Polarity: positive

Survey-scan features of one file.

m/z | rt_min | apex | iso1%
509.293 | 12.80 | 1.6e1 | -
145.958 | 12.80 | 1.4e1 | -
468.407 | 12.81 | 1.3e1 | -
149.028 | 12.81 | 1.2e1 | -
509.283 | 12.81 | 1.2e1 | -
244.897 | 12.82 | 8.1e0 | -
109.966 | 12.83 | 4.1e0 | -
363.835 | 12.83 | 2.0e0 | -
137.968 | 12.84 | 1.2e1 | -
338.280 | 12.84 | 1.1e1 | -
430.319 | 12.84 | 6.1e0 | -
130.966 | 12.84 | 1.2e1 | -
114.017 | 12.84 | 8.1e0 | -
100.011 | 12.85 | 1.3e1 | -
109.524 | 12.85 | 5.1e0 | -
102.504 | 12.85 | 4.1e0 | -
112.372 | 12.85 | 2.0e0 | -
385.301 | 12.86 | 1.9e1 | -
128.955 | 12.86 | 1.4e1 | -
101.509 | 12.86 | 1.0e1 | -
102.032 | 12.86 | 5.9e0 | -
115.968 | 12.87 | 2.5e1 | -
145.961 | 12.87 | 2.0e1 | -
178.993 | 12.87 | 8.8e0 | -
159.954 | 12.87 | 4.1e0 | -
383.136 | 12.87 | 3.0e0 | -
831.321 | 12.88 | 2.0e0 | -
101.975 | 12.89 | 4.1e0 | -
139.030 | 12.89 | 2.0e0 | -
306.893 | 12.90 | 5.1e0 | -
113.517 | 12.90 | 4.1e0 | -
468.400 | 12.91 | 1.5e1 | -
101.013 | 12.92 | 1.0e1 | -
165.994 | 12.93 | 1.9e1 | -
385.308 | 12.93 | 1.5e1 | -
156.992 | 12.93 | 1.1e1 | -
122.967 | 12.93 | 4.1e0 | -
111.362 | 12.93 | 2.0e0 | -
140.956 | 12.94 | 1.4e1 | -
205.007 | 12.94 | 3.0e0 | -
143.964 | 12.95 | 4.0e1 | -
113.018 | 12.95 | 2.7e1 | -
112.520 | 12.95 | 2.5e1 | -
337.277 | 12.95 | 3.2e1 | -
241.894 | 12.95 | 2.7e1 | -
144.983 | 12.95 | 1.5e1 | -
128.950 | 12.95 | 1.1e1 | -
159.965 | 12.95 | 6.1e0 | -
182.196 | 12.95 | 4.1e0 | -
155.971 | 12.95 | 3.0e0 | -
187.966 | 12.96 | 6.1e0 | -
577.544 | 12.96 | 2.0e0 | -
223.992 | 12.97 | 2.4e1 | -
243.890 | 12.97 | 2.2e1 | -
154.972 | 12.97 | 1.8e1 | -
114.968 | 12.98 | 5.1e0 | -
125.969 | 13.00 | 1.4e1 | -
178.988 | 13.00 | 9.3e0 | -
389.828 | 13.00 | 5.1e0 | -
111.485 | 13.00 | 2.8e0 | -
338.277 | 13.01 | 7.4e0 | -
115.967 | 13.01 | 3.2e1 | -
451.367 | 13.01 | 6.1e0 | -
186.981 | 13.02 | 3.2e1 | -
165.990 | 13.02 | 1.5e1 | -
199.984 | 13.03 | 3.0e0 | -
491.174 | 13.04 | 1.0e1 | -
285.918 | 13.04 | 5.1e0 | -
113.514 | 13.04 | 5.1e0 | -
223.988 | 13.05 | 1.8e1 | -
590.433 | 13.05 | 9.1e0 | -
491.268 | 13.05 | 6.1e0 | -
225.005 | 13.05 | 3.0e0 | -
617.402 | 13.06 | 2.0e0 | -
100.012 | 13.07 | 1.5e1 | -
109.519 | 13.07 | 6.1e0 | -
102.130 | 13.07 | 5.1e0 | -
183.961 | 13.07 | 5.1e0 | -
242.922 | 13.07 | 2.0e0 | -
111.384 | 13.08 | 4.1e0 | -
111.678 | 13.08 | 3.3e0 | -
109.019 | 13.09 | 3.0e0 | -
182.970 | 13.10 | 3.0e1 | -
124.964 | 13.10 | 5.1e0 | -
114.979 | 13.10 | 4.1e0 | -
113.018 | 13.11 | 3.4e1 | -
165.988 | 13.11 | 1.8e1 | -
137.966 | 13.11 | 1.0e1 | -
114.020 | 13.11 | 7.1e0 | -
435.240 | 13.11 | 5.1e0 | -
112.111 | 13.11 | 3.3e0 | -
110.522 | 13.12 | 7.8e0 | -
287.941 | 13.12 | 2.0e0 | -
158.964 | 13.12 | 3.2e1 | -
115.969 | 13.12 | 2.9e1 | -
417.250 | 13.12 | 1.7e1 | -
140.960 | 13.12 | 8.1e0 | -
149.017 | 13.12 | 3.0e0 | -
265.182 | 13.12 | 3.0e0 | -
112.314 | 13.12 | 2.0e0 | -
